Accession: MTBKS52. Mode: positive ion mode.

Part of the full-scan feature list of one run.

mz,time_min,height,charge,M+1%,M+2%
130.968,3.99,3.6e1,-,-,-
209.151,4.02,5.7e1,-,-,-
207.138,4.02,4.2e1,-,-,-
191.142,4.03,4.1e1,-,-,-
111.021,4.03,2.3e1,-,-,-
272.116,4.03,4.8e1,-,-,-
619.073,4.04,4.8e1,1,40,-
660.803,4.04,3.8e1,-,-,-
566.524,4.05,9.2e1,-,-,-
452.222,4.05,4.5e1,-,-,-
591.604,4.05,3.6e1,-,-,-
1746.349,4.06,8.1e1,1,111,78
1693.948,4.06,7.7e1,-,-,-
1184.211,4.06,7.1e1,-,-,-
1715.431,4.06,6.6e1,1,88,-
665.080,4.06,3.3e1,-,-,-
445.107,4.07,7.7e1,-,-,-
1520.263,4.08,6.8e1,-,-,-
1750.403,4.08,4.2e1,-,-,-
959.141,4.08,2.0e1,-,-,-
1295.193,4.08,8.5e1,-,-,-
437.986,4.09,9.2e1,1,10,-
1069.120,4.09,6.3e1,-,-,-
304.164,4.09,5.1e1,-,-,-
434.012,4.09,4.9e1,-,-,-
436.018,4.10,3.0e1,-,-,-
612.173,4.12,4.7e1,-,-,-
481.092,4.12,3.7e1,-,-,-
840.081,4.12,3.1e1,-,-,-
447.087,4.13,5.1e1,-,-,-
169.049,4.13,3.9e1,-,-,-
581.154,4.13,3.8e1,-,-,-
471.085,4.13,6.9e1,-,-,-
757.209,4.13,6.8e1,-,-,-
335.137,4.13,2.8e1,-,-,-
568.164,4.15,9.2e1,1,37,-
159.099,4.15,6.1e1,-,-,-
141.055,4.15,2.7e1,-,-,-
642.267,4.15,2.3e1,-,-,-
592.112,4.15,2.3e1,-,-,-
1151.278,4.16,4.8e1,-,-,-
618.058,4.16,3.4e1,-,-,-
445.113,4.16,2.2e1,-,-,-
1151.291,4.17,3.7e1,-,-,-
664.069,4.17,2.4e1,-,-,-
303.138,4.18,9.3e1,-,-,-
337.052,4.19,4.2e1,-,-,-
159.103,4.20,9.6e1,-,-,-
577.153,4.21,6.3e1,-,-,-
757.201,4.21,3.3e1,-,-,-
627.158,4.21,2.5e1,-,-,-
634.227,4.22,5.3e1,-,-,-
1181.290,4.22,3.1e1,-,-,-
186.959,4.22,2.4e1,-,-,-
655.179,4.23,8.0e1,-,-,-
330.239,4.24,3.2e1,-,-,-
610.254,4.24,6.5e1,-,-,-
369.115,4.24,2.2e1,-,-,-
332.113,4.25,7.7e1,1,29,-
168.064,4.25,7.0e1,-,-,-
237.189,4.26,9.6e1,-,-,-
169.052,4.26,3.9e1,-,-,-
151.039,4.26,3.8e1,-,-,-
757.214,4.27,2.9e1,-,-,-
633.115,4.28,4.9e1,-,-,-
1189.320,4.29,5.9e1,-,-,-
1836.396,4.29,4.8e1,-,-,-
529.036,4.29,3.4e1,-,-,-
1227.273,4.29,2.9e1,-,-,-
1246.232,4.29,2.8e1,-,-,-
553.319,4.30,3.9e1,-,-,-
918.373,4.30,2.1e1,-,-,-
435.218,4.31,4.3e1,-,-,-
345.151,4.31,2.2e1,-,-,-
493.051,4.32,2.4e1,-,-,-
787.222,4.33,4.8e1,1,25,-
338.081,4.33,3.8e1,-,-,-
535.140,4.35,7.4e1,-,-,-
815.224,4.35,5.6e1,-,-,-
612.166,4.35,2.1e1,-,-,-
737.149,4.35,8.1e1,1,50,-
579.164,4.35,2.9e1,-,-,-
141.959,4.35,2.4e1,-,-,-
608.953,4.36,4.3e1,3,81,-
111.019,4.36,3.0e1,-,-,-
741.195,4.37,5.6e1,-,-,-
518.217,4.38,6.0e1,-,-,-
573.085,4.38,4.6e1,-,-,-
799.137,4.38,3.2e1,-,-,-
756.185,4.39,9.6e1,-,-,-
337.061,4.39,8.1e1,-,-,-
105.033,4.39,6.2e1,-,-,-
518.210,4.39,5.6e1,-,-,-
406.049,4.39,3.7e1,-,-,-
813.108,4.39,2.6e1,-,-,-
771.202,4.40,7.1e1,1,34,41
755.177,4.40,6.8e1,-,-,-
345.150,4.41,6.7e1,-,-,-
809.184,4.41,8.5e1,-,-,-
788.616,4.41,2.6e1,-,-,-
628.983,4.42,9.1e1,-,-,-
786.194,4.42,7.5e1,-,-,-
1271.327,4.42,7.3e1,1,56,-
790.457,4.42,5.7e1,-,-,-
1464.277,4.42,5.6e1,1,102,-
801.181,4.43,8.7e1,1,76,32
1302.255,4.43,8.4e1,1,108,-
785.183,4.43,6.8e1,-,-,-
841.127,4.43,6.7e1,-,-,-
1287.291,4.43,2.1e1,-,-,-
663.117,4.44,4.1e1,-,-,-
843.122,4.44,2.6e1,-,-,-
657.181,4.44,2.2e1,-,-,-
579.163,4.46,8.3e1,1,31,-
804.094,4.46,3.5e1,3,138,-
235.176,4.46,3.2e1,-,-,-
209.083,4.46,2.3e1,-,-,-
130.966,4.47,4.6e1,-,-,-
235.181,4.47,2.5e1,-,-,-
611.153,4.48,5.7e1,-,-,-
736.737,4.49,7.3e1,3,149,-
346.237,4.49,2.8e1,-,-,-
497.212,4.50,3.6e1,-,-,-
772.207,4.51,6.4e1,-,-,-
536.223,4.51,5.5e1,-,-,-
612.155,4.51,2.1e1,-,-,-
403.157,4.52,4.3e1,-,-,-
514.902,4.52,3.0e1,-,-,-
654.141,4.52,2.7e1,-,-,-
705.130,4.53,3.1e1,-,-,-
579.171,4.54,7.1e1,-,-,-
201.123,4.54,2.5e1,-,-,-
111.018,4.55,3.7e1,-,-,-
617.152,4.56,2.4e1,-,-,-
147.044,4.56,2.2e1,-,-,-
564.355,4.56,2.2e1,-,-,-
113.964,4.57,4.9e1,-,-,-
611.165,4.57,4.5e1,-,-,-
128.951,4.57,3.8e1,-,-,-
756.320,4.57,2.7e1,-,-,-
302.206,4.60,6.5e1,-,-,-
143.118,4.60,2.8e1,-,-,-
370.240,4.62,8.4e1,-,-,-
461.759,4.62,2.7e1,-,-,-
163.130,4.63,5.9e1,-,-,-
356.224,4.63,5.0e1,-,-,-
130.966,4.63,4.5e1,-,-,-
113.966,4.63,3.7e1,-,-,-
767.159,4.63,3.2e1,1,50,-
647.309,4.63,2.6e1,-,-,-
369.116,4.64,7.6e1,-,-,-
639.155,4.64,3.4e1,-,-,-
670.163,4.65,8.4e1,-,-,-
559.162,4.65,5.9e1,-,-,-
193.085,4.65,5.4e1,-,-,-
137.058,4.66,5.7e1,-,-,-
141.956,4.66,2.8e1,-,-,-
610.190,4.68,3.5e1,-,-,-
303.052,4.68,5.3e1,-,-,-
165.054,4.68,3.9e1,-,-,-
423.124,4.68,3.4e1,-,-,-
851.258,4.70,2.6e1,-,-,-
533.201,4.72,3.0e1,-,-,-
548.022,4.72,2.8e1,-,-,-
999.311,4.72,2.3e1,-,-,-
950.114,4.73,7.6e1,1,68,-
1398.224,4.74,3.1e1,-,-,-
735.887,4.74,2.5e1,2,92,-
285.047,4.74,2.2e1,-,-,-
833.212,4.74,2.6e1,-,-,-
698.726,4.74,2.1e1,-,-,-
578.151,4.75,2.3e1,-,-,-
344.255,4.76,6.7e1,-,-,-
623.243,4.78,3.1e1,-,-,-
565.161,4.79,2.9e1,-,-,-
158.961,4.80,8.5e1,-,-,-
577.159,4.80,8.0e1,-,-,-
577.150,4.81,8.6e1,-,-,-
128.950,4.82,3.6e1,-,-,-
596.173,4.82,3.0e1,-,-,-
758.685,4.82,2.7e1,-,-,-
207.066,4.82,2.5e1,-,-,-
758.019,4.83,2.5e1,-,-,-
1655.341,4.84,6.5e1,-,-,-
839.176,4.84,3.7e1,-,-,-
933.267,4.84,3.4e1,-,-,-
803.007,4.85,8.8e1,-,-,-
804.783,4.85,7.8e1,-,-,-
854.135,4.85,7.6e1,-,-,-
800.214,4.85,6.9e1,-,-,-
147.044,4.85,5.3e1,-,-,-
177.054,4.85,9.6e1,-,-,-
1627.366,4.85,2.9e1,-,-,-
428.064,4.85,2.9e1,-,-,-
833.203,4.86,5.3e1,-,-,-
801.904,4.86,4.5e1,-,-,-
1626.331,4.86,4.3e1,-,-,-
1593.394,4.86,4.1e1,-,-,-
812.668,4.86,3.7e1,2,91,-
333.083,4.86,2.7e1,-,-,-
433.110,4.86,2.1e1,-,-,-
1564.366,4.87,6.2e1,-,-,-
1563.385,4.87,4.7e1,-,-,-
211.132,4.87,4.5e1,-,-,-
1512.398,4.87,4.3e1,1,55,-
777.335,4.87,3.3e1,-,-,-
1544.414,4.87,2.5e1,-,-,-
1594.350,4.88,8.6e1,1,86,53
798.161,4.88,5.2e1,-,-,-
817.212,4.88,2.3e1,-,-,-
775.628,4.89,7.7e1,-,-,-
770.194,4.89,7.2e1,-,-,-
785.191,4.89,4.2e1,1,76,-
625.173,4.90,6.6e1,1,30,-
479.105,4.90,3.4e1,-,-,-
525.142,4.91,2.4e1,-,-,-
463.119,4.92,5.8e1,1,37,-
569.183,4.92,4.2e1,-,-,-
851.259,4.93,6.8e1,1,54,-
596.284,4.94,4.9e1,-,-,-
789.162,4.94,3.2e1,-,-,-
428.107,4.94,3.1e1,-,-,-
706.303,4.94,2.5e1,-,-,-
384.178,4.94,2.1e1,-,-,-
577.154,4.95,7.1e1,-,-,-
389.142,4.95,5.2e1,-,-,-
712.245,4.95,4.5e1,-,-,-
718.204,4.96,5.2e1,-,-,-
567.170,4.96,8.4e1,-,-,-
401.154,4.96,3.7e1,-,-,-
355.116,4.97,9.3e1,-,-,-
182.188,4.97,8.4e1,-,-,-
373.125,4.97,2.4e1,-,-,-
141.960,4.98,3.0e1,-,-,-
625.173,4.99,3.6e1,-,-,-
624.287,4.99,2.8e1,-,-,-
336.190,4.99,2.8e1,-,-,-
700.186,5.01,8.1e1,-,-,-
595.276,5.01,4.1e1,-,-,-
111.018,5.01,4.1e1,-,-,-
831.223,5.01,3.2e1,-,-,-
534.207,5.01,3.2e1,-,-,-
516.189,5.02,2.9e1,-,-,-
546.122,5.02,2.7e1,-,-,-
209.152,5.02,2.4e1,-,-,-
515.173,5.03,7.6e1,-,-,-
577.288,5.03,5.1e1,-,-,-
189.090,5.03,4.0e1,-,-,-
734.123,5.03,3.4e1,-,-,-
733.132,5.03,2.6e1,-,-,-
738.109,5.04,7.2e1,-,-,-
493.131,5.04,6.6e1,-,-,-
1330.284,5.04,6.2e1,-,-,-
662.165,5.04,4.3e1,-,-,-
702.160,5.04,2.8e1,-,-,-
638.175,5.05,6.8e1,-,-,-
561.163,5.06,5.6e1,-,-,-
331.080,5.06,4.6e1,-,-,-
589.183,5.07,6.5e1,-,-,-
631.157,5.07,5.1e1,-,-,-
596.278,5.07,4.8e1,1,53,-
141.957,5.07,2.9e1,-,-,-
141.962,5.10,2.8e1,-,-,-
307.101,5.11,8.6e1,-,-,-
127.039,5.11,6.2e1,-,-,-
163.059,5.11,5.5e1,-,-,-
470.255,5.12,6.2e1,-,-,-
478.108,5.12,4.9e1,-,-,-
145.051,5.12,4.2e1,-,-,-
456.241,5.12,3.2e1,-,-,-
407.187,5.12,2.8e1,-,-,-
351.065,5.12,2.4e1,-,-,-
351.071,5.13,3.6e1,-,-,-
763.178,5.13,3.3e1,-,-,-
393.205,5.16,5.8e1,-,-,-
823.213,5.16,2.0e1,-,-,-
799.158,5.18,5.2e1,-,-,-
793.196,5.18,5.0e1,-,-,-
130.966,5.18,4.9e1,-,-,-
503.189,5.20,4.3e1,-,-,-
535.112,5.20,3.4e1,-,-,-
593.146,5.20,2.1e1,-,-,-
297.218,5.21,6.2e1,-,-,-
271.062,5.21,6.2e1,-,-,-
477.281,5.21,5.8e1,-,-,-
656.185,5.22,2.7e1,-,-,-
416.259,5.23,4.1e1,-,-,-
401.153,5.23,6.7e1,-,-,-
761.258,5.23,5.0e1,-,-,-
191.141,5.23,4.5e1,-,-,-
796.294,5.23,3.5e1,-,-,-
801.232,5.24,8.1e1,-,-,-
263.972,5.24,3.8e1,-,-,-
741.210,5.24,3.0e1,-,-,-
550.240,5.24,3.0e1,-,-,-
817.214,5.24,2.4e1,-,-,-
779.255,5.24,2.1e1,-,-,-
891.165,5.25,4.7e1,-,-,-
383.148,5.25,2.3e1,-,-,-
111.021,5.27,3.0e1,-,-,-
829.180,5.28,8.0e1,1,43,-
149.027,5.28,3.2e1,-,-,-
1531.319,5.29,9.5e1,-,-,-
771.218,5.29,7.1e1,-,-,-
592.050,5.29,5.6e1,-,-,-
633.081,5.29,2.3e1,-,-,-
1477.385,5.29,7.2e1,-,-,-
1532.300,5.29,5.3e1,1,65,31
494.784,5.29,5.3e1,-,-,-
525.121,5.29,5.1e1,-,-,-
1970.002,5.29,4.1e1,2,195,-
441.178,5.29,3.0e1,-,-,-
1033.276,5.29,2.9e1,-,-,-
1996.473,5.29,2.1e1,-,-,-
1241.383,5.30,8.2e1,-,-,-
588.076,5.30,6.7e1,-,-,-
1969.516,5.30,3.7e1,-,-,-
1249.326,5.30,3.7e1,1,69,-
509.127,5.31,2.9e1,-,-,-
590.070,5.31,2.8e1,-,-,-
1501.305,5.32,5.0e1,-,-,-
565.163,5.33,4.1e1,-,-,-
978.195,5.33,3.5e1,-,-,-
301.068,5.34,9.1e1,1,22,-
351.070,5.34,5.8e1,-,-,-
191.145,5.35,8.5e1,-,-,-
416.258,5.35,5.0e1,-,-,-
801.223,5.35,4.6e1,-,-,-
149.132,5.35,3.4e1,-,-,-
195.138,5.36,6.2e1,-,-,-
994.273,5.36,2.3e1,-,-,-
133.101,5.37,5.8e1,-,-,-
837.610,5.37,2.5e1,-,-,-
837.792,5.38,2.3e1,-,-,-
836.257,5.40,4.2e1,1,68,-
491.204,5.40,3.7e1,-,-,-
867.258,5.40,3.2e1,-,-,-
521.231,5.40,2.4e1,-,-,-
479.118,5.41,2.1e1,-,-,-
186.958,5.42,2.7e1,-,-,-
520.231,5.43,8.4e1,-,-,-
684.185,5.43,6.4e1,-,-,-
775.208,5.44,5.2e1,-,-,-
685.183,5.45,5.6e1,-,-,-
771.222,5.46,5.7e1,-,-,-
186.953,5.46,3.9e1,-,-,-
158.961,5.47,9.4e1,-,-,-
392.248,5.48,5.0e1,-,-,-
130.966,5.48,4.9e1,-,-,-
635.113,5.49,3.1e1,-,-,-
829.197,5.51,3.4e1,-,-,-
141.958,5.51,2.9e1,-,-,-
331.077,5.52,8.6e1,1,19,-
747.214,5.52,2.3e1,-,-,-
963.268,5.53,6.4e1,-,-,-
722.207,5.53,5.8e1,-,-,-
736.219,5.53,5.4e1,1,57,-
671.192,5.54,8.0e1,1,40,-
711.182,5.54,6.0e1,-,-,-
491.110,5.54,5.3e1,-,-,-
775.198,5.54,4.7e1,-,-,-
790.145,5.55,3.8e1,-,-,-
492.122,5.55,2.3e1,-,-,-
557.160,5.56,9.1e1,-,-,-
434.236,5.57,2.6e1,-,-,-
799.203,5.57,2.1e1,-,-,-
635.287,5.58,9.6e1,-,-,-
271.189,5.58,6.9e1,-,-,-
666.218,5.58,5.3e1,1,58,-
317.249,5.59,6.0e1,-,-,-
299.237,5.59,2.6e1,-,-,-
743.220,5.63,3.7e1,-,-,-
491.116,5.64,2.7e1,-,-,-
742.218,5.64,2.5e1,-,-,-
563.286,5.65,8.1e1,-,-,-
519.253,5.66,3.7e1,-,-,-
564.281,5.66,2.9e1,-,-,-
581.282,5.66,2.7e1,-,-,-
297.221,5.66,2.6e1,-,-,-
621.289,5.66,2.5e1,-,-,-
186.957,5.67,3.0e1,-,-,-
589.157,5.68,3.9e1,-,-,-
494.127,5.68,2.6e1,1,31,-
770.193,5.68,2.2e1,-,-,-
405.117,5.69,5.6e1,-,-,-
739.181,5.70,3.9e1,-,-,-
711.190,5.72,7.6e1,1,39,-
141.957,5.72,3.2e1,-,-,-
111.018,5.72,5.1e1,-,-,-
677.374,5.72,3.0e1,-,-,-
774.247,5.73,6.1e1,-,-,-
769.398,5.74,2.4e1,-,-,-
916.441,5.75,2.6e1,-,-,-
916.464,5.76,2.2e1,-,-,-
655.162,5.77,3.9e1,-,-,-
413.034,5.78,7.9e1,-,-,-
549.120,5.78,5.2e1,-,-,-
595.284,5.80,2.8e1,-,-,-
666.215,5.80,2.4e1,-,-,-
271.189,5.81,5.4e1,-,-,-
